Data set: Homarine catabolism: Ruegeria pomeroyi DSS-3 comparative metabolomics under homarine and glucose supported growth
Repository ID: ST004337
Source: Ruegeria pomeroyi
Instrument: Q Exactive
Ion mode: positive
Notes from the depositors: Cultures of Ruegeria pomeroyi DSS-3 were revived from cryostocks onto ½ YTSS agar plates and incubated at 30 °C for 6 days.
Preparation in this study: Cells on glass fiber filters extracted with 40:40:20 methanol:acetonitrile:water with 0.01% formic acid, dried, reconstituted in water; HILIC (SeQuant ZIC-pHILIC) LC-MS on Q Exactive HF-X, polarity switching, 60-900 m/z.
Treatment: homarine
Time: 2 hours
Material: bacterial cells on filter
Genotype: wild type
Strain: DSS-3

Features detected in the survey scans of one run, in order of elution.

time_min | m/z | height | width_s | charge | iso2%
9.38 | 112.062 | 3.6e4 | 17 | - | -
9.38 | 133.064 | 2.8e4 | 8 | - | -
9.38 | 115.123 | 2.6e4 | 35 | - | -
9.38 | 198.128 | 2.4e4 | 51 | - | -
9.38 | 192.175 | 1.8e4 | 6 | - | -
9.39 | 70.066 | 1.2e5 | 19 | - | -
9.39 | 179.126 | 3.3e4 | 13 | - | -
9.39 | 124.112 | 2.6e4 | 5 | - | -
9.39 | 310.550 | 2.3e4 | 7 | - | -
9.41 | 136.022 | 4.3e4 | 18 | - | -
9.41 | 133.061 | 3.0e4 | 18 | - | -
9.41 | 75.097 | 2.7e4 | 7 | - | -
9.42 | 821.069 | 3.3e4 | 12 | - | -
9.44 | 76.103 | 8.6e4 | 14 | - | -
9.44 | 93.022 | 6.6e4 | 17 | - | -
9.44 | 187.144 | 3.7e4 | 106 | - | -
9.44 | 120.096 | 3.2e4 | 15 | - | -
9.44 | 226.800 | 2.6e4 | 6 | - | -
9.44 | 217.107 | 2.6e4 | 28 | - | -
9.45 | 252.144 | 3.8e4 | 28 | - | -
9.45 | 113.035 | 2.8e4 | 4 | - | -
9.45 | 111.067 | 2.8e4 | 5 | - | -
9.47 | 109.102 | 1.9e4 | 6 | - | -
9.48 | 102.092 | 8.4e4 | 147 | - | -
9.48 | 733.996 | 2.6e4 | 21 | - | -
9.50 | 741.565 | 3.7e4 | 7 | - | -
9.50 | 666.055 | 3.1e4 | 16 | - | -
9.50 | 152.983 | 2.9e4 | 18 | - | -
9.51 | 343.006 | 3.3e4 | 23 | - | -
9.51 | 102.034 | 3.1e4 | 14 | - | -
9.51 | 104.037 | 2.7e4 | 53 | - | -
9.51 | 129.066 | 2.4e4 | 8 | - | -
9.55 | 166.086 | 7.0e4 | 10 | - | -
9.56 | 157.170 | 4.2e4 | 18 | - | -
9.58 | 198.011 | 1.7e5 | 58 | - | -
9.58 | 876.071 | 1.5e5 | 24 | - | -
9.58 | 125.082 | 1.5e5 | 5 | - | -
9.58 | 125.071 | 1.4e5 | 14 | - | -
9.58 | 138.066 | 1.0e5 | 4 | - | -
9.58 | 138.091 | 8.7e4 | 73 | - | -
9.58 | 182.033 | 7.1e4 | 51 | - | -
9.59 | 447.052 | 1.6e5 | 31 | - | -
9.59 | 421.549 | 9.7e4 | 16 | - | -
9.59 | 552.559 | 8.6e4 | 7 | - | -
9.59 | 344.042 | 8.0e4 | 26 | - | -
9.59 | 182.081 | 6.6e4 | 14 | - | -
9.59 | 870.079 | 4.4e4 | 10 | - | -
9.61 | 341.045 | 9.6e4 | 12 | - | -
9.61 | 712.568 | 9.1e4 | 8 | - | -
9.61 | 722.016 | 8.9e4 | 29 | - | -
9.61 | 578.562 | 8.1e4 | 4 | - | -
9.61 | 551.561 | 7.4e4 | 5 | - | -
9.61 | 88.064 | 7.3e4 | 7 | - | -
9.62 | 123.100 | 1.7e5 | 321 | - | -
9.62 | 604.065 | 1.3e5 | 26 | - | -
9.62 | 289.041 | 7.8e4 | 26 | - | -
9.62 | 714.029 | 7.8e4 | 39 | - | -
9.62 | 554.557 | 7.4e4 | 30 | - | -
9.62 | 107.061 | 4.8e4 | 11 | - | -
9.64 | 445.055 | 1.5e5 | 24 | - | -
9.64 | 420.550 | 1.4e5 | 26 | - | -
9.64 | 656.070 | 1.4e5 | 37 | - | -
9.64 | 310.550 | 7.3e4 | 21 | - | -
9.65 | 875.072 | 1.9e5 | 13 | - | -
9.65 | 609.057 | 1.8e5 | 35 | 1 | -
9.65 | 80.050 | 1.2e5 | 36 | - | -
9.65 | 549.065 | 1.1e5 | 10 | - | -
9.65 | 877.069 | 1.0e5 | 19 | - | -
9.65 | 337.051 | 1.0e5 | 4 | - | -
9.65 | 71.038 | 8.0e4 | 21 | - | -
9.65 | 367.547 | 7.2e4 | 17 | - | -
9.65 | 526.558 | 6.2e4 | 21 | - | -
9.65 | 558.052 | 6.0e4 | 13 | - | -
9.65 | 715.563 | 5.1e4 | 8 | - | -
9.67 | 720.019 | 1.3e5 | 49 | - | -
9.67 | 723.052 | 1.2e5 | 35 | - | -
9.67 | 219.145 | 1.0e5 | 13 | - | -
9.67 | 505.048 | 8.7e4 | 32 | - | -
9.67 | 226.795 | 8.0e4 | 15 | - | -
9.67 | 313.546 | 7.5e4 | 23 | - | -
9.67 | 372.180 | 7.4e4 | 5 | - | -
9.67 | 141.001 | 7.3e4 | 56 | - | -
9.67 | 73.040 | 6.1e4 | 37 | - | -
9.68 | 339.049 | 1.8e5 | 7 | - | -
9.68 | 312.547 | 1.2e5 | 26 | - | -
9.68 | 392.052 | 1.1e5 | 23 | - | -
9.68 | 579.561 | 8.1e4 | 22 | - | -
9.68 | 416.557 | 7.8e4 | 20 | - | -
9.68 | 117.114 | 6.7e4 | 17 | - | -
9.70 | 395.048 | 1.7e5 | 34 | - | -
9.70 | 145.063 | 1.7e5 | 13 | - | -
9.70 | 126.055 | 1.4e5 | 8 | - | -
9.70 | 417.555 | 1.3e5 | 16 | - | -
9.70 | 161.625 | 1.3e5 | 10 | - | -
9.70 | 160.562 | 1.2e5 | 12 | - | -
9.70 | 102.055 | 1.2e5 | 13 | - | -
9.70 | 664.058 | 1.1e5 | 30 | - | -
9.70 | 93.022 | 1.1e5 | 52 | - | -
9.70 | 472.557 | 8.6e4 | 12 | - | -
9.70 | 397.044 | 8.6e4 | 9 | - | -
9.71 | 874.073 | 1.9e5 | 26 | - | -
9.71 | 872.077 | 1.7e5 | 20 | - | -
9.71 | 270.148 | 1.6e5 | 17 | - | -
9.71 | 94.046 | 1.2e5 | 14 | - | -
9.71 | 311.548 | 9.9e4 | 24 | - | -
9.71 | 551.561 | 7.5e4 | 15 | - | -
9.71 | 473.554 | 6.0e4 | 19 | - | -
9.71 | 449.049 | 5.5e4 | 22 | - | -
9.73 | 553.558 | 1.0e5 | 21 | - | -
9.73 | 169.072 | 1.0e5 | 12 | - | -
9.73 | 156.033 | 6.6e4 | 16 | - | -
9.74 | 419.552 | 1.9e5 | 14 | - | -
9.74 | 608.059 | 1.7e5 | 27 | - | -
9.74 | 389.057 | 1.5e5 | 35 | - | -
9.74 | 364.552 | 1.1e5 | 26 | - | -
9.74 | 611.055 | 8.9e4 | 19 | - | -
9.74 | 88.064 | 7.5e4 | 8 | - | -
9.74 | 471.557 | 7.4e4 | 15 | - | -
9.74 | 93.045 | 5.8e4 | 11 | - | -
9.74 | 536.164 | 4.7e4 | 8 | - | -
9.76 | 495.063 | 1.9e5 | 34 | - | -
9.76 | 418.554 | 1.7e5 | 16 | - | -
9.76 | 871.078 | 1.2e5 | 23 | - | -
9.76 | 525.558 | 7.1e4 | 13 | - | -
9.76 | 61.049 | 5.8e4 | 29 | - | -
9.76 | 819.072 | 4.7e4 | 13 | - | -
9.78 | 716.025 | 1.5e5 | 44 | - | -
9.78 | 341.045 | 1.1e5 | 12 | - | -
9.79 | 450.048 | 1.8e5 | 35 | - | -
9.79 | 194.010 | 9.8e4 | 34 | - | -
9.79 | 365.550 | 9.7e4 | 27 | - | -
9.79 | 363.553 | 6.3e4 | 9 | - | -
9.79 | 666.055 | 3.8e4 | 17 | - | -
9.81 | 141.007 | 3.2e4 | 14 | - | -
9.81 | 60.067 | 2.8e4 | 9 | - | -
9.82 | 718.022 | 1.7e5 | 48 | - | -
9.82 | 366.549 | 7.1e4 | 16 | - | -
9.82 | 443.058 | 4.9e4 | 9 | - | -
9.82 | 558.052 | 4.5e4 | 11 | - | -
9.82 | 279.159 | 3.9e4 | 8 | - | -
9.82 | 722.051 | 3.9e4 | 10 | - | -
9.82 | 183.035 | 3.4e4 | 10 | - | -
9.82 | 274.274 | 3.0e4 | 48 | - | -
9.84 | 578.562 | 5.0e4 | 8 | - | -
9.84 | 715.563 | 4.4e4 | 6 | - | -
9.84 | 823.067 | 3.6e4 | 10 | - | -
9.84 | 738.571 | 3.3e4 | 8 | - | -
9.84 | 232.044 | 3.2e4 | 11 | - | -
9.86 | 610.056 | 6.6e4 | 11 | - | -
9.86 | 242.223 | 4.8e4 | 19 | - | -
9.86 | 452.045 | 4.8e4 | 10 | - | -
9.86 | 661.061 | 4.1e4 | 8 | - | -
9.86 | 158.981 | 3.8e4 | 12 | - | -
9.86 | 879.066 | 3.7e4 | 9 | - | -
9.86 | 555.556 | 3.4e4 | 11 | - | -
9.86 | 524.561 | 3.1e4 | 10 | - | -
9.86 | 741.565 | 3.1e4 | 6 | - | -
9.86 | 85.052 | 2.2e4 | 14 | - | -
9.87 | 552.559 | 7.1e4 | 12 | - | -
9.90 | 209.043 | 4.6e4 | 12 | - | -
9.90 | 290.269 | 3.8e4 | 46 | - | -
9.90 | 422.548 | 3.7e4 | 13 | - | -
9.90 | 733.996 | 2.9e4 | 8 | - | -
9.90 | 153.074 | 2.3e4 | 13 | - | -
9.90 | 192.175 | 2.0e4 | 14 | - | -
9.90 | 226.180 | 1.9e4 | 10 | - | -
9.90 | 109.102 | 1.8e4 | 12 | - | -
9.92 | 605.563 | 2.4e4 | 6 | - | -
9.92 | 314.544 | 2.3e4 | 10 | - | -
9.92 | 154.045 | 1.7e4 | 10 | - | -
9.92 | 113.046 | 1.7e4 | 10 | - | -
9.94 | 502.052 | 3.3e4 | 6 | - | -
9.94 | 148.112 | 2.1e4 | 14 | - | -
9.95 | 209.987 | 4.5e4 | 22 | - | -
9.95 | 735.993 | 3.2e4 | 12 | - | -
9.95 | 154.980 | 2.6e4 | 13 | - | -
9.95 | 555.535 | 2.2e4 | 8 | - | -
9.97 | 392.288 | 2.9e4 | 17 | - | -
9.97 | 181.012 | 2.7e4 | 6 | - | -
9.97 | 115.958 | 1.8e4 | 9 | - | -
9.98 | 124.039 | 4.6e4 | 21 | - | -
9.98 | 114.067 | 2.1e4 | 10 | - | -
10.00 | 256.082 | 9.1e4 | 15 | - | -
10.01 | 151.097 | 3.0e4 | 15 | - | -
10.03 | 313.983 | 3.6e4 | 17 | - | -
10.03 | 100.087 | 2.6e4 | 16 | - | -
10.03 | 126.066 | 2.4e4 | 12 | - | -
10.03 | 104.037 | 2.4e4 | 39 | - | -
10.03 | 275.135 | 2.2e4 | 8 | - | -
10.05 | 156.984 | 1.1e5 | 49 | - | -
10.05 | 152.983 | 3.7e4 | 21 | - | -
10.05 | 84.058 | 2.7e4 | 13 | - | -
10.05 | 151.131 | 2.2e4 | 12 | - | -
10.05 | 111.067 | 2.1e4 | 10 | - | -
10.06 | 123.092 | 7.5e4 | 48 | - | -
10.06 | 168.961 | 2.9e4 | 11 | - | -
10.06 | 95.044 | 1.9e4 | 10 | - | -
10.08 | 196.007 | 6.9e4 | 45 | - | -
10.08 | 98.985 | 3.4e4 | 8 | - | -
10.08 | 116.107 | 2.7e4 | 54 | - | -
